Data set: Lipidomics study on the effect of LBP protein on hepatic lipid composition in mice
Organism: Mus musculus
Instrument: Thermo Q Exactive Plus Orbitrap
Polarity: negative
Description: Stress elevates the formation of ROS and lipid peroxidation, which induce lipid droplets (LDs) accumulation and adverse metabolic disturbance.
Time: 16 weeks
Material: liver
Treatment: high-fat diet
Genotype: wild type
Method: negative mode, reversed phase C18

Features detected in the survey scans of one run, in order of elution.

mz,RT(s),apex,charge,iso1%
626.2893,127,7.5e4,-,-
750.2413,127,7.2e4,-,-
1197.6463,127,7.1e4,-,-
243.1947,127,6.5e4,-,-
506.3216,128,3.7e5,1,32
564.2882,128,1.8e5,-,-
1015.5941,128,1.7e5,-,-
301.5401,128,1.4e5,-,-
822.2319,128,1.3e5,-,-
600.2831,128,1.1e5,-,-
697.3038,128,7.8e4,-,-
224.9974,128,5.7e4,-,-
632.3382,129,2.3e5,-,-
973.6205,129,2.1e5,-,-
650.3042,129,1.7e5,-,-
487.2876,129,1.4e5,-,-
214.9505,129,7.0e4,-,-
582.2331,131,3.3e5,1,20
638.3639,131,1.7e5,-,-
610.3683,131,1.3e5,-,-
712.2710,131,1.2e5,-,-
604.2232,131,1.2e5,-,-
794.3900,131,1.1e5,-,-
316.2552,131,1.1e5,-,-
702.3173,132,3.2e5,1,37
696.3001,132,2.4e5,-,-
650.2201,132,1.7e5,-,-
764.2871,132,1.6e5,-,-
656.2373,132,1.6e5,-,-
536.2359,132,1.6e5,-,-
510.2333,132,1.2e5,-,-
257.1739,132,1.0e5,-,-
832.2723,132,7.8e4,-,-
507.3652,132,7.0e4,-,-
329.2311,132,6.7e4,-,-
323.9766,132,5.3e4,-,-
974.6242,133,1.4e5,-,-
770.3036,133,1.3e5,-,-
552.1992,133,1.1e5,-,-
339.2517,133,7.6e4,-,-
690.3946,133,6.7e4,-,-
204.9916,133,5.0e4,-,-
239.0905,135,7.6e4,-,-
342.2624,135,7.3e4,-,-
1041.6075,135,7.0e4,-,-
299.2206,135,6.2e4,-,-
297.1686,135,5.5e4,-,-
466.1206,135,4.6e4,-,-
216.0341,135,4.3e4,-,-
658.3538,136,1.3e5,-,-
578.2178,136,1.1e5,-,-
751.2636,136,9.4e4,-,-
279.0370,136,8.9e4,-,-
348.9379,136,7.9e4,-,-
328.0563,136,5.0e4,-,-
735.2914,137,3.7e5,1,38
729.2746,137,2.6e5,1,40
682.2532,137,2.1e5,-,-
562.2520,137,1.9e5,-,-
797.2610,137,1.8e5,1,46
803.2776,137,1.7e5,-,-
697.3524,137,1.4e5,1,34
744.2222,137,1.4e5,-,-
698.2296,137,1.3e5,-,-
683.2790,137,1.1e5,-,-
630.2385,137,1.1e5,-,-
228.9745,137,5.9e4,-,-
215.0650,137,5.2e4,-,-
370.9719,137,4.0e4,-,-
608.2493,139,3.0e5,1,34
592.3585,139,2.7e5,-,-
676.2351,139,2.4e5,1,41
379.0801,139,1.2e5,-,-
390.2658,139,1.1e5,-,-
820.4057,139,1.0e5,-,-
590.3046,139,1.0e5,-,-
536.2499,139,9.3e4,-,-
646.2036,139,9.1e4,-,-
767.2259,139,8.6e4,-,-
719.2651,139,8.0e4,-,-
229.9964,139,7.6e4,-,-
576.2586,139,7.2e4,-,-
208.9833,139,5.7e4,-,-
766.2151,139,5.6e4,-,-
275.0181,139,4.7e4,-,-
469.0180,140,1.2e5,-,-
404.1019,140,1.1e5,-,-
598.2414,140,9.2e4,-,-
624.2195,140,6.1e4,-,-
228.1586,140,4.9e4,-,-
296.2293,140,4.9e4,-,-
215.0239,140,4.5e4,-,-
378.0864,140,4.3e4,-,-
293.2104,140,4.1e4,-,-
819.2489,141,7.5e4,-,-
664.4161,143,2.0e5,1,45
698.4204,143,6.9e4,-,-
701.4232,144,6.8e4,1,63
335.0588,144,5.0e4,-,-
508.3011,144,4.6e4,-,-
511.3010,146,3.1e5,1,28
655.4179,146,2.1e5,1,41
526.3480,146,1.4e5,1,43
504.3067,146,1.3e5,-,-
236.0133,146,9.4e4,-,-
622.3313,146,9.2e4,-,-
691.3949,146,7.2e4,-,-
704.4103,146,6.6e4,-,-
418.2938,146,5.1e4,-,-
316.0341,146,4.5e4,-,-
365.9707,146,4.2e4,-,-
214.9923,146,4.1e4,-,-
436.2806,148,3.5e5,1,22
653.4027,148,9.8e4,1,38
297.9836,148,6.1e4,-,-
360.9718,148,5.7e4,-,-
451.2844,148,5.5e4,-,-
725.3839,148,4.2e4,-,-
552.3642,151,8.5e4,1,40
292.9847,151,6.8e4,-,-
550.8608,151,4.1e4,-,-
416.9251,151,4.0e4,-,-
332.9195,152,5.1e4,-,-
422.9420,154,8.7e4,-,-
462.2964,154,7.5e4,-,-
400.9066,154,5.4e4,-,-
603.3510,154,4.5e4,-,-
400.8454,154,3.8e4,-,-
466.2910,155,3.2e5,1,24
763.4003,155,8.0e4,-,-
312.2525,155,5.0e4,-,-
238.9169,155,4.2e4,-,-
534.2782,156,5.9e4,-,-
444.3092,156,5.6e4,-,-
762.4134,156,5.3e4,-,-
463.2880,156,4.8e4,-,-
215.0673,156,4.3e4,-,-
471.3775,158,5.3e4,-,-
436.8748,158,5.0e4,-,-
498.8467,158,4.0e4,-,-
379.9193,159,4.3e4,-,-
354.9548,160,9.5e4,-,-
489.3040,160,7.3e4,1,34
472.8312,160,5.3e4,-,-
613.3321,162,5.7e4,1,36
598.8513,162,5.7e4,-,-
520.9070,162,5.4e4,-,-
238.9300,162,4.3e4,-,-
286.9678,163,1.2e5,-,-
566.8339,163,4.9e4,-,-
644.8473,163,4.2e4,-,-
298.2448,164,7.1e4,-,-
487.3640,166,1.4e5,1,37
582.8774,166,7.1e4,-,-
306.9171,166,5.9e4,-,-
304.0005,166,4.2e4,-,-
482.8736,166,4.0e4,-,-
579.2998,167,2.3e5,1,38
514.3827,167,1.5e5,-,-
636.3816,167,6.3e4,-,-
490.9292,167,5.3e4,-,-
211.8808,167,5.2e4,-,-
452.8604,167,4.6e4,-,-
618.8480,167,3.9e4,-,-
497.3928,170,3.5e5,1,37
326.2678,171,1.1e5,-,-
642.3584,171,6.1e4,-,-
922.5256,171,5.5e4,-,-
515.3862,171,5.4e4,-,-
277.2152,171,5.1e4,-,-
230.9540,173,3.1e5,-,-
902.2764,173,1.8e5,1,42
214.9982,173,9.2e4,-,-
908.2927,173,8.9e4,1,43
254.9373,173,6.7e4,-,-
1038.2504,173,5.2e4,-,-
981.5129,173,5.0e4,-,-
298.9998,173,4.9e4,-,-
492.8954,173,4.4e4,-,-
371.8984,173,4.1e4,-,-
558.3294,174,3.5e5,1,33
1091.7199,174,2.9e5,1,62
834.2904,174,2.7e5,1,39
652.3198,174,2.7e5,-,-
620.3204,174,2.4e5,1,36
612.3849,174,2.3e5,1,30
720.3062,174,2.1e5,-,-
694.3042,174,1.8e5,-,-
1159.7062,174,1.8e5,1,43
736.2703,174,1.5e5,-,-
782.2743,174,1.4e5,1,45
713.2814,174,1.4e5,-,-
850.2613,174,1.3e5,1,41
688.3106,174,1.2e5,-,-
970.2641,174,1.0e5,1,39
1227.6914,174,1.0e5,-,-
682.3382,174,9.7e4,1,51
680.3716,174,8.6e4,-,-
918.2475,174,8.6e4,-,-
748.3585,174,8.0e4,-,-
